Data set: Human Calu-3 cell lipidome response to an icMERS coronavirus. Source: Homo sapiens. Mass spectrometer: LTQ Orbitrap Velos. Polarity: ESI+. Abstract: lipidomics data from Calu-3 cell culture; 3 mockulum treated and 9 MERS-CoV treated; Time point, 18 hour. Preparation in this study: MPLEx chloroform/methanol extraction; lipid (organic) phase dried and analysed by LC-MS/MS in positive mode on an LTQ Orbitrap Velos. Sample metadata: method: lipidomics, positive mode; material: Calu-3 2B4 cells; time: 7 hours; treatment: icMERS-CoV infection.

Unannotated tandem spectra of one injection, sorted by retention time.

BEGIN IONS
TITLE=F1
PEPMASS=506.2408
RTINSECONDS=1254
92.923 6
104.106 24
111.023 8
184.075 7
264.985 9
305.113 8
331.297 8
348.888 6
351.424 5
365.305 100
410.118 6
410.149 6
446.204 19
446.273 52
447.275 33
463.270 7
END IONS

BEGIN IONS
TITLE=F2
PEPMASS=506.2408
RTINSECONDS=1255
195.002 1
234.076 1
264.296 4
265.250 3
365.305 25
403.349 1
404.357 1
419.154 4
421.246 1
424.170 2
433.267 6
443.448 1
444.535 3
445.404 7
446.291 21
447.312 4
448.354 7
449.485 2
460.244 1
462.265 2
463.486 1
470.474 2
471.296 1
487.504 9
488.484 31
489.274 100
490.267 3
498.191 1
END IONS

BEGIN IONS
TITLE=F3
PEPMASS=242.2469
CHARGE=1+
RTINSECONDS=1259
57.062 22
71.068 9
74.034 24
81.061 8
87.947 100
96.985 12
100.049 20
102.122 100
116.103 22
121.084 11
123.122 8
141.950 11
144.130 23
158.102 6
185.184 4
186.182 16
199.163 3
200.170 27
224.181 17
225.252 10
END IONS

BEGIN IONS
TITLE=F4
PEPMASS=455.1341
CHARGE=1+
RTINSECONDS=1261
209.095 6
213.198 10
237.251 5
255.110 6
267.256 4
285.243 4
306.303 4
315.146 4
325.228 6
367.352 8
371.185 4
373.174 4
375.225 27
377.207 5
381.310 6
391.464 6
393.458 4
395.283 13
396.297 4
397.391 5
399.274 12
412.429 5
436.375 22
437.338 73
438.422 13
443.518 4
446.810 100
447.469 14
END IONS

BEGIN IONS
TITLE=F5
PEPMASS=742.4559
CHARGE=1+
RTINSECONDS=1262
433.343 20
436.458 11
462.509 11
501.414 10
502.474 16
524.366 19
544.399 35
548.788 11
557.417 12
614.398 13
622.412 10
627.759 15
639.168 30
657.222 15
658.404 18
661.282 15
665.343 13
666.561 12
675.079 12
680.652 19
682.602 21
683.573 21
684.282 31
686.165 16
705.937 13
706.612 10
724.513 100
725.521 66
END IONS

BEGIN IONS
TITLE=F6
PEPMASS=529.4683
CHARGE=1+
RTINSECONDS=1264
329.197 5
335.354 17
380.441 7
388.350 7
389.293 12
407.273 6
413.487 7
441.366 6
443.352 17
445.314 6
448.263 6
453.403 6
454.293 6
469.342 21
470.356 13
471.383 45
472.191 14
473.206 20
480.337 6
485.375 8
486.513 10
487.337 12
493.346 9
494.460 9
501.678 6
511.426 82
512.391 100
513.295 6
END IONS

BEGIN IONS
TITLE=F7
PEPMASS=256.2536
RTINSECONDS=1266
109.047 2
111.102 2
115.032 2
124.055 2
125.077 2
128.124 2
129.068 2
136.134 2
137.071 2
139.180 2
143.103 2
150.137 4
151.173 2
157.178 2
164.141 2
165.129 2
171.141 3
172.100 3
185.141 3
186.186 4
199.198 3
200.139 6
219.211 8
220.211 15
221.198 55
238.226 29
239.201 100
239.910 2
END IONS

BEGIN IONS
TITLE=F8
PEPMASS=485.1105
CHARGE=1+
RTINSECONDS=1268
104.107 32
105.110 12
106.110 1
125.000 1
133.101 1
146.982 1
184.073 5
185.077 2
186.078 2
339.290 1
485.112 100
END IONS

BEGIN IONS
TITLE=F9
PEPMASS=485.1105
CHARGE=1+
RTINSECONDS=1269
103.994 79
104.994 40
106.012 10
133.044 20
146.918 5
242.153 69
243.179 100
244.209 18
283.134 4
333.124 4
339.378 6
351.249 12
352.323 4
353.178 4
355.254 16
411.380 4
424.485 8
425.354 10
426.444 6
427.320 6
441.379 7
466.348 33
467.390 84
468.261 30
476.022 5
END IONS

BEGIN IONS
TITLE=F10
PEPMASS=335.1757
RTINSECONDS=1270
81.077 7
95.124 8
109.090 8
123.101 9
137.097 6
161.125 5
165.097 6
175.149 5
179.136 7
193.199 6
195.110 12
203.197 8
207.145 6
209.202 6
221.131 7
223.121 14
233.217 8
235.217 8
237.227 7
243.098 17
251.218 7
265.144 7
271.225 13
277.113 12
279.078 44
299.249 21
303.365 5
317.274 100
END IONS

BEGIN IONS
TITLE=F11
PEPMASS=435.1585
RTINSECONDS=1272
124.867 15
154.061 21
168.995 31
171.108 37
184.043 17
199.181 4
223.137 3
277.295 4
279.148 4
280.241 9
281.218 6
305.332 4
321.177 8
322.130 10
323.028 12
325.141 5
335.340 8
337.240 23
375.287 12
376.676 4
377.456 12
378.157 45
379.167 100
389.429 6
399.456 8
416.445 9
417.415 49
418.375 30
END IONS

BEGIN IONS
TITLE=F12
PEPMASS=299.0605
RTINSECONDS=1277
135.079 73
192.897 77
199.072 90
215.145 59
255.243 61
280.296 75
282.280 100
283.048 81
END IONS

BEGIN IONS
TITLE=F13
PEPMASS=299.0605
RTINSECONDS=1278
140.137 2
161.084 2
163.153 2
169.209 2
181.133 2
183.198 3
187.141 2
197.222 4
199.105 11
201.188 4
209.173 2
215.019 2
217.177 2
225.248 4
229.147 4
239.167 9
240.240 5
241.115 6
243.133 8
253.268 13
254.246 4
257.254 8
262.313 3
263.218 6
280.232 15
281.228 50
282.160 20
283.065 100
END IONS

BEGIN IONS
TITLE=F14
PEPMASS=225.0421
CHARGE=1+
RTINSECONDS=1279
81.055 2
97.065 2
100.097 2
105.032 2
109.130 3
114.124 1
122.163 2
123.112 4
128.101 3
147.188 1
151.165 2
161.075 3
164.945 6
165.959 1
168.136 2
179.157 3
180.171 1
181.007 1
182.150 2
183.209 4
183.997 1
189.143 28
197.204 2
206.047 5
207.122 100
208.136 47
209.011 50
211.065 7
END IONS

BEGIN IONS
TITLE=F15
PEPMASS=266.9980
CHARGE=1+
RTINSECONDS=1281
95.076 6
109.067 7
111.067 5
121.061 3
123.040 8
125.118 3
135.036 3
137.073 7
149.126 3
151.084 7
155.116 4
161.126 3
165.210 7
169.103 13
183.210 4
192.968 3
207.166 5
209.140 7
211.127 6
221.189 5
225.135 6
231.172 40
232.217 8
239.150 3
246.216 5
248.200 18
249.165 100
250.184 18
END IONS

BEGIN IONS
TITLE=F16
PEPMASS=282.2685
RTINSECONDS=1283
109.106 2
135.066 2
136.151 2
142.116 3
149.102 2
150.185 3
152.153 2
157.201 2
162.197 2
163.207 2
165.212 2
166.155 3
170.119 2
171.154 3
176.192 2
180.157 3
184.225 2
185.240 3
199.255 2
211.205 2
221.244 2
222.244 5
225.214 2
245.280 3
246.263 48
247.269 31
264.307 100
265.291 77
END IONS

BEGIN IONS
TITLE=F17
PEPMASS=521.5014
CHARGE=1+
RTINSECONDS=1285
184.112 2
242.207 16
245.216 6
263.229 13
280.235 100
349.361 2
433.361 1
461.371 3
463.307 3
485.448 2
486.355 2
503.380 10
504.392 7
END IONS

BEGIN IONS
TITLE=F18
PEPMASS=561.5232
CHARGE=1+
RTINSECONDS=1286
165.068 1
166.162 1
246.230 10
247.216 4
263.251 9
264.253 16
265.229 9
280.276 55
281.272 100
282.273 55
421.256 1
461.397 2
501.528 2
503.490 1
543.453 5
544.516 2
END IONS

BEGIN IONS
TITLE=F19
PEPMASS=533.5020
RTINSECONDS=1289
104.107 43
105.110 12
120.850 3
128.851 4
137.058 3
193.111 3
232.783 4
254.250 4
279.842 4
307.014 3
309.232 3
333.925 3
367.751 4
392.973 3
473.264 19
473.375 4
474.266 100
489.112 3
END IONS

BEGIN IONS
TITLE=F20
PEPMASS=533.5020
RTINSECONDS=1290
165.169 2
219.196 3
237.221 3
245.284 7
252.207 1
254.226 80
255.241 1
263.263 14
280.253 100
321.276 2
378.205 1
392.899 2
429.451 1
431.509 2
445.439 3
447.437 2
459.369 3
473.355 7
474.340 18
475.465 2
487.418 2
488.429 2
489.488 1
497.561 2
498.384 2
515.504 19
516.529 8
524.837 4
END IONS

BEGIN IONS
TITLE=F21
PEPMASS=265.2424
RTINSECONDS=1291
81.031 7
82.050 4
95.044 8
96.055 6
109.038 9
110.040 9
121.043 4
122.072 4
123.042 7
124.040 8
135.008 6
136.000 6
137.112 6
138.044 5
149.073 6
150.053 10
151.092 5
152.088 7
162.072 5
163.095 6
164.094 10
165.174 5
166.092 8
176.086 6
190.099 7
245.263 4
246.195 100
247.189 28
END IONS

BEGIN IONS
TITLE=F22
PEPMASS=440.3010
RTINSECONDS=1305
266.257 1
267.251 1
268.247 2
284.272 11
285.277 14
286.274 18
397.273 3
420.354 5
421.358 40
422.304 100
END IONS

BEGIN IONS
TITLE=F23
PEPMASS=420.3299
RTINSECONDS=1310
171.138 19
266.284 100
267.288 6
END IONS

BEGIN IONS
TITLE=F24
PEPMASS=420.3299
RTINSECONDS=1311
171.083 18
266.292 100
403.267 30
420.327 19
END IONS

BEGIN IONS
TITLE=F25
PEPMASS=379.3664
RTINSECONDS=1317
123.025 4
137.050 3
149.114 3
155.041 3
163.077 3
175.200 3
187.109 3
189.176 4
195.144 3
203.198 5
209.247 3
221.186 3
251.289 3
269.316 12
287.284 45
291.292 5
295.256 3
303.318 3
305.347 9
319.231 18
321.377 8
323.297 8
337.359 3
347.269 5
351.110 3
361.328 100
362.377 9
370.926 3
END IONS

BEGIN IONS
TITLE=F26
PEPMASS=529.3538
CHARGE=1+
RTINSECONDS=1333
121.974 29
408.375 100
470.399 3
511.465 4
520.645 12
END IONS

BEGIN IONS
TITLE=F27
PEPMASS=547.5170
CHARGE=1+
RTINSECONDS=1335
245.272 7
251.288 2
263.214 13
268.228 33
280.234 100
529.391 1
530.503 1
547.509 2
END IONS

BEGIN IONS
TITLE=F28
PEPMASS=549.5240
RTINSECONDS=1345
162.917 3
245.254 6
246.247 8
247.284 4
263.223 10
264.222 13
265.330 8
268.212 17
269.226 40
270.262 14
280.200 60
281.224 100
282.219 63
307.232 3
393.343 3
444.287 7
448.445 3
461.288 8
462.249 5
463.323 3
475.522 4
489.394 17
490.726 5
491.482 9
507.346 2
513.429 3
531.421 39
532.436 16
END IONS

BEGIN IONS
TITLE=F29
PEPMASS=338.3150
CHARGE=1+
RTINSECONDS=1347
109.101 46
172.007 100
186.021 66
200.983 46
227.007 40
296.330 90
330.239 44
END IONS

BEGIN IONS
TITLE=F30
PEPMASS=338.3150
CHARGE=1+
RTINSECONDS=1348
100.139 4
148.071 4
184.120 11
190.055 5
210.110 6
212.148 8
226.189 19
235.184 5
241.121 7
242.175 5
246.208 6
251.171 6
262.294 5
263.262 4
266.229 7
275.284 4
278.205 16
280.320 4
283.118 5
293.271 7
294.308 8
296.345 19
302.192 13
310.280 9
320.285 100
321.373 65
329.372 8
330.277 6
END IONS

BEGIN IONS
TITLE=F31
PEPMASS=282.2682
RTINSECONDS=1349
95.005 2
129.100 2
138.048 2
142.106 2
149.109 3
150.121 3
151.087 3
156.182 2
157.038 3
163.081 2
165.095 3
166.138 2
170.161 2
171.201 2
180.168 2
184.153 2
185.155 3
199.190 2
212.160 2
221.212 2
222.280 4
223.210 2
245.235 5
246.211 38
247.214 42
263.306 6
264.215 87
265.222 100
END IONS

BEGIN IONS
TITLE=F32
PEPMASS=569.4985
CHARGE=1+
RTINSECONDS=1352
253.903 14
283.256 9
290.057 8
291.204 9
301.238 7
302.291 14
385.467 7
424.334 7
437.437 10
465.337 56
483.381 52
484.416 9
485.448 9
488.490 12
495.229 10
509.463 52
510.262 14
511.429 25
521.312 7
524.941 11
526.396 12
527.510 10
533.422 10
540.603 8
551.381 100
552.443 69
553.493 29
561.188 27
END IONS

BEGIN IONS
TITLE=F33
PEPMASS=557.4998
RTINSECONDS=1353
195.081 10
201.181 8
284.180 12
290.274 14
291.076 10
311.268 15
313.224 9
327.283 8
339.245 12
377.394 9
427.326 8
436.458 8
437.494 10
443.270 9
459.253 13
473.363 9
483.408 19
496.259 10
497.374 39
499.312 47
500.491 9
511.428 13
513.253 11
515.485 11
521.542 10
539.351 100
540.385 84
549.099 11
END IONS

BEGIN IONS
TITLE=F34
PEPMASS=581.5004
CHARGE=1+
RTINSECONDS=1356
259.242 12
267.725 12
297.296 11
302.281 20
313.341 18
314.324 25
335.292 12
337.257 15
341.105 10
369.288 17
387.335 11
393.364 18
461.465 16
483.453 13
493.552 22
507.488 17
521.518 67
522.506 15
523.437 20
524.358 25
525.612 16
539.348 17
545.475 21
546.521 11
549.528 10
563.376 100
564.509 91
565.318 19
END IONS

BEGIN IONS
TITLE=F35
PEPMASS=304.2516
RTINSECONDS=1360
173.096 7
174.099 9
181.113 4
201.127 89
202.131 100
220.140 7
241.026 4
END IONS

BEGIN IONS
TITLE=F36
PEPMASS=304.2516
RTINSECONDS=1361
121.028 2
135.074 2
149.086 2
163.126 2
166.069 1
168.108 2
173.067 1
175.104 1
177.161 3
184.170 1
187.185 1
189.108 6
191.092 3
194.167 1
201.039 39
202.056 23
203.087 8
205.195 1
206.206 2
219.044 5
220.157 5
222.192 2
234.232 2
245.230 5
248.179 2
269.173 23
286.268 11
287.216 100
END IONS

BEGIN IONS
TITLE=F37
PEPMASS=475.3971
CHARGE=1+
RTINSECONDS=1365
140.107 2
209.151 10
291.229 2
321.276 18
347.291 1
348.250 1
363.274 40
401.338 1
403.354 4
404.313 1
460.376 7
475.398 100
END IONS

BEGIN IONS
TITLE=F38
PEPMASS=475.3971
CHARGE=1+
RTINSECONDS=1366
209.113 5
291.249 1
321.316 30
362.359 1
363.333 100
364.294 5
376.353 2
403.416 9
404.403 1
419.304 3
457.449 3
458.356 1
460.469 21
461.466 2
END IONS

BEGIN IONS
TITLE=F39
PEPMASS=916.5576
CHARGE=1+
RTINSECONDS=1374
109.101 1
147.117 3
239.047 3
245.227 1
295.110 1
337.024 15
393.086 26
469.117 8
525.179 49
581.243 100
637.305 9
END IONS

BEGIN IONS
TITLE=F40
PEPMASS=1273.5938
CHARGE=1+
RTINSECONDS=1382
337.026 4
373.081 1
393.087 7
445.097 1
469.108 3
525.181 21
526.162 1
581.243 100
637.305 27
828.453 1
891.218 1
900.621 1
END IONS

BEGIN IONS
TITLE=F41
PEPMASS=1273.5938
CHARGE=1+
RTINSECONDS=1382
469.136 3
525.212 14
581.288 40
637.347 100
END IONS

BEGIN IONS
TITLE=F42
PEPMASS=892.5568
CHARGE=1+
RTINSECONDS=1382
256.263 14
337.023 2
393.086 5
469.114 2
525.179 23
581.242 100
637.305 35
END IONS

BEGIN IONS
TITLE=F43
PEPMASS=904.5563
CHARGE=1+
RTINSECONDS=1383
233.226 1
268.263 3
337.024 2
393.086 6
469.117 1
525.179 21
581.242 100
637.305 33
END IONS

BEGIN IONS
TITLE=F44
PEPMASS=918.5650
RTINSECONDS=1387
263.224 1
280.236 5
281.240 5
282.264 2
581.346 2
582.356 3
583.395 3
637.437 32
638.417 91
639.379 100
END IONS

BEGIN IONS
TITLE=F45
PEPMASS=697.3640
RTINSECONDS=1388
120.969 2
152.970 2
160.930 2
170.983 2
210.856 2
212.878 2
334.293 2
406.139 2
525.178 13
548.976 2
565.195 2
571.227 2
577.517 5
581.242 100
582.224 2
599.504 5
601.190 2
632.873 2
637.304 83
659.286 8
END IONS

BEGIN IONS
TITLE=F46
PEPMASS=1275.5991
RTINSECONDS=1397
469.084 3
470.178 2
525.227 13
526.220 13
527.198 7
581.283 31
582.299 41
583.282 19
637.354 68
638.370 100
639.371 66
END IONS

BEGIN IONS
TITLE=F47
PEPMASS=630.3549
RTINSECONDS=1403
195.009 11
206.071 12
213.271 12
291.270 12
319.364 9
332.250 9
334.297 14
342.348 18
378.217 9
456.416 11
483.503 20
501.547 26
517.482 33
518.567 30
555.315 14
570.072 41
571.286 15
572.476 31
573.595 10
574.429 11
584.752 14
586.609 16
595.531 18
600.561 10
611.645 18
612.566 100
613.466 55
621.242 10
END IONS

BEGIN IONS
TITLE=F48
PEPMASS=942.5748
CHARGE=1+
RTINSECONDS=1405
289.252 1
337.024 2
393.086 7
469.116 2
525.178 23
581.242 100
637.304 30
END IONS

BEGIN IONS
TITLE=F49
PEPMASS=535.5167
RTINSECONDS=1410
245.190 6
256.191 13
263.143 13
268.274 21
279.215 5
280.212 100
281.089 8
414.842 2
419.321 1
423.444 1
445.366 1
447.495 2
448.348 2
461.392 2
472.117 2
475.334 5
477.345 5
479.336 2
489.396 4
490.397 2
491.283 1
492.454 2
499.531 2
500.476 3
503.143 6
517.458 19
518.420 12
519.215 22
END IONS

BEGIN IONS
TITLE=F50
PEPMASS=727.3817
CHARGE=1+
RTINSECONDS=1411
98.042 2
149.844 2
156.163 2
178.184 2
245.806 2
258.163 2
258.803 2
313.119 4
352.014 2
366.775 2
369.182 33
380.222 2
453.975 3
525.147 3
541.371 2
555.887 2
557.205 17
589.078 2
613.268 72
659.293 4
669.331 100
715.283 2
727.381 7
END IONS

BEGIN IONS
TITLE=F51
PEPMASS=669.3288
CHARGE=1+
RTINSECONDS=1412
181.026 16
189.031 2
227.047 3
231.078 1
239.047 1
241.063 1
245.094 7
257.057 1
283.109 11
295.110 1
297.125 2
313.120 29
327.136 1
339.172 3
353.188 3
369.183 98
370.186 1
383.198 3
501.144 4
557.206 56
613.269 100
614.278 2
669.332 48
END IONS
